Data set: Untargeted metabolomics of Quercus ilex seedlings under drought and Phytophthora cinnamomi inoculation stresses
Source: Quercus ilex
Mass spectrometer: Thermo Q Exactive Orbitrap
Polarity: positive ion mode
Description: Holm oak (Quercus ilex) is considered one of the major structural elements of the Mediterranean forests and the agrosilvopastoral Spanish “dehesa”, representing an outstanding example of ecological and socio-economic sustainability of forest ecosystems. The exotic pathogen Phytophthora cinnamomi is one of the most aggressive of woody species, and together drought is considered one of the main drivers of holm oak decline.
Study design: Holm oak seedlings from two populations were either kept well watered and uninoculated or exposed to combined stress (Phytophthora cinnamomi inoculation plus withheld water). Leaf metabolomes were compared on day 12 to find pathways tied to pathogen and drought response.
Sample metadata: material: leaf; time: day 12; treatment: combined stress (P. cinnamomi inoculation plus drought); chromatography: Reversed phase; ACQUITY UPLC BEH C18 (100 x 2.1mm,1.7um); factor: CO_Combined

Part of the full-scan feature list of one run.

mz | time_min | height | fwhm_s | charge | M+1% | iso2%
689.4920 | 6.80 | 1.3e6 | 2 | 1 | 35 | -
379.3045 | 6.81 | 2.5e6 | 13 | - | - | -
486.8624 | 6.81 | 1.8e6 | 4 | 2 | 63 | -
138.0991 | 6.81 | 1.3e6 | 3 | - | - | -
361.2940 | 6.81 | 1.2e6 | 7 | - | - | -
463.2163 | 6.81 | 8.0e6 | 3 | 1 | 24 | -
495.8116 | 6.81 | 1.6e6 | 2 | 2 | 52 | -
950.7352 | 6.81 | 1.2e6 | 3 | 1 | 52 | -
480.3006 | 6.82 | 2.3e6 | 3 | 2 | 51 | -
479.7983 | 6.82 | 2.1e6 | 3 | - | - | -
481.3021 | 6.82 | 2.0e6 | 3 | 2 | 61 | -
103.0703 | 6.82 | 1.4e6 | 3 | - | - | -
595.1432 | 6.82 | 1.2e6 | 3 | 1 | 42 | -
475.8710 | 6.82 | 1.6e6 | 4 | 2 | 62 | -
922.7042 | 6.82 | 1.3e6 | 3 | 1 | 59 | -
377.1587 | 6.83 | 6.6e6 | 3 | 1 | 21 | -
523.2164 | 6.83 | 2.3e6 | 3 | 1 | 27 | -
505.2052 | 6.83 | 1.6e6 | 3 | 1 | 39 | -
163.0749 | 6.83 | 1.1e7 | 6 | 1 | 10 | -
325.1274 | 6.83 | 5.3e6 | 3 | 1 | 18 | -
487.1952 | 6.83 | 1.9e6 | 3 | 1 | 25 | -
401.1585 | 6.83 | 1.2e6 | 5 | - | - | -
207.0986 | 6.84 | 3.4e6 | 4 | 1 | 10 | -
179.0698 | 6.85 | 1.8e6 | 6 | - | - | -
525.3617 | 6.85 | 1.2e6 | 3 | 1 | 27 | -
492.2426 | 6.85 | 2.2e6 | 3 | 1 | 33 | -
475.2164 | 6.85 | 2.0e6 | 3 | 1 | 23 | -
537.1931 | 6.85 | 1.7e6 | 3 | 1 | 25 | -
497.1981 | 6.86 | 8.4e6 | 3 | 1 | 27 | -
177.1633 | 6.86 | 7.9e6 | 3 | 1 | 14 | -
195.1740 | 6.86 | 6.0e6 | 3 | 1 | 16 | -
371.1480 | 6.86 | 1.5e6 | 3 | 1 | 24 | -
387.1429 | 6.86 | 1.4e6 | 3 | 1 | 21 | -
225.1480 | 6.87 | 5.5e6 | 3 | 1 | 16 | -
833.2974 | 6.87 | 1.5e6 | 3 | 1 | 45 | -
547.3437 | 6.87 | 1.3e6 | 4 | 1 | 35 | -
401.2864 | 6.87 | 6.3e6 | 3 | 1 | 23 | -
607.2133 | 6.87 | 2.1e6 | 3 | 1 | 33 | 14
607.2707 | 6.87 | 1.3e6 | 3 | 1 | 30 | -
593.2555 | 6.88 | 3.6e6 | 3 | 1 | 32 | -
295.1874 | 6.88 | 1.6e6 | 3 | - | - | -
533.1278 | 6.88 | 1.3e6 | 3 | 1 | 28 | -
131.0488 | 6.88 | 6.1e6 | 6 | - | - | -
244.1902 | 6.88 | 5.9e6 | 2 | 1 | 12 | -
153.1270 | 6.88 | 3.3e6 | 3 | 1 | 12 | -
291.1196 | 6.88 | 3.3e6 | 3 | 1 | 16 | -
493.2057 | 6.88 | 2.3e6 | 3 | 1 | 31 | -
317.1377 | 6.88 | 2.0e6 | 3 | 1 | 20 | -
505.1669 | 6.88 | 1.6e6 | 3 | 1 | 29 | -
588.3001 | 6.88 | 1.6e6 | 3 | 1 | 28 | -
457.1845 | 6.88 | 1.4e6 | 3 | 1 | 25 | -
510.2322 | 6.89 | 7.6e6 | 3 | 1 | 25 | 6
272.2214 | 6.89 | 4.0e6 | 3 | 1 | 15 | -
233.1167 | 6.89 | 3.7e6 | 3 | 1 | 12 | -
283.1534 | 6.89 | 2.9e6 | 3 | 1 | 16 | -
163.1113 | 6.89 | 2.6e6 | 3 | 1 | 12 | -
211.0961 | 6.89 | 1.8e6 | 4 | - | - | -
251.1272 | 6.89 | 1.5e6 | 3 | - | - | -
604.4029 | 6.89 | 1.4e6 | 3 | 1 | 29 | -
641.2553 | 6.89 | 6.1e6 | 3 | 1 | 38 | 10
625.1538 | 6.90 | 1.2e6 | 3 | 1 | 36 | -
543.2399 | 6.90 | 1.9e6 | 5 | 1 | 34 | -
492.2218 | 6.91 | 2.3e6 | 3 | 1 | 24 | -
521.1618 | 6.91 | 1.8e6 | 3 | 1 | 26 | -
236.0800 | 6.91 | 2.9e6 | 3 | 2 | 22 | -
433.2058 | 6.92 | 5.2e6 | 3 | 1 | 24 | -
450.2323 | 6.92 | 4.8e6 | 3 | 1 | 21 | -
226.1796 | 6.92 | 1.9e6 | 3 | 1 | 14 | -
267.1560 | 6.92 | 1.2e6 | 4 | - | - | -
595.1434 | 6.94 | 1.3e6 | 3 | 1 | 33 | -
193.1195 | 6.95 | 3.7e6 | 7 | - | - | -
221.1531 | 6.95 | 4.2e6 | 3 | 1 | 14 | -
591.2761 | 6.95 | 2.1e6 | 3 | 1 | 31 | -
243.1350 | 6.95 | 1.8e6 | 3 | 1 | 14 | -
167.1426 | 6.95 | 1.5e6 | 7 | - | - | -
545.3283 | 6.96 | 4.8e6 | 3 | 1 | 29 | 5
717.2713 | 6.96 | 1.5e6 | 4 | 1 | 36 | -
516.2428 | 6.97 | 2.0e6 | 3 | 1 | 26 | -
505.3360 | 6.97 | 1.5e6 | 3 | 1 | 26 | -
281.1504 | 6.97 | 1.4e6 | 3 | - | - | -
325.2730 | 6.97 | 1.2e6 | 3 | 1 | 21 | -
523.3465 | 6.97 | 1.2e6 | 3 | 1 | 28 | -
145.0856 | 6.97 | 1.5e6 | 3 | - | - | -
193.1584 | 6.98 | 7.9e6 | 4 | 1 | 15 | -
125.9859 | 6.98 | 5.2e6 | 24 | - | - | -
439.2292 | 6.98 | 3.6e6 | 3 | 1 | 25 | -
182.0231 | 6.98 | 2.0e6 | 200 | - | - | -
246.2058 | 6.98 | 2.0e6 | 4 | 1 | 15 | -
546.2535 | 6.98 | 1.5e6 | 3 | 1 | 27 | -
335.1329 | 6.98 | 1.5e6 | 3 | - | - | -
274.2370 | 6.98 | 1.5e6 | 3 | 1 | 16 | -
211.1688 | 6.98 | 5.8e6 | 3 | 1 | 13 | -
175.1477 | 6.98 | 3.2e6 | 3 | 1 | 12 | -
833.2974 | 6.98 | 2.5e6 | 3 | 1 | 48 | 16
243.0879 | 6.98 | 2.5e6 | 4 | 2 | 30 | -
493.2398 | 6.98 | 1.5e6 | 3 | 1 | 26 | -
417.1535 | 6.99 | 1.5e6 | 7 | 1 | 24 | -
447.2215 | 6.99 | 7.6e6 | 4 | 1 | 23 | -
464.2481 | 7.00 | 2.7e6 | 4 | 1 | 22 | -
390.8007 | 7.00 | 1.2e6 | 3 | 2 | 53 | -
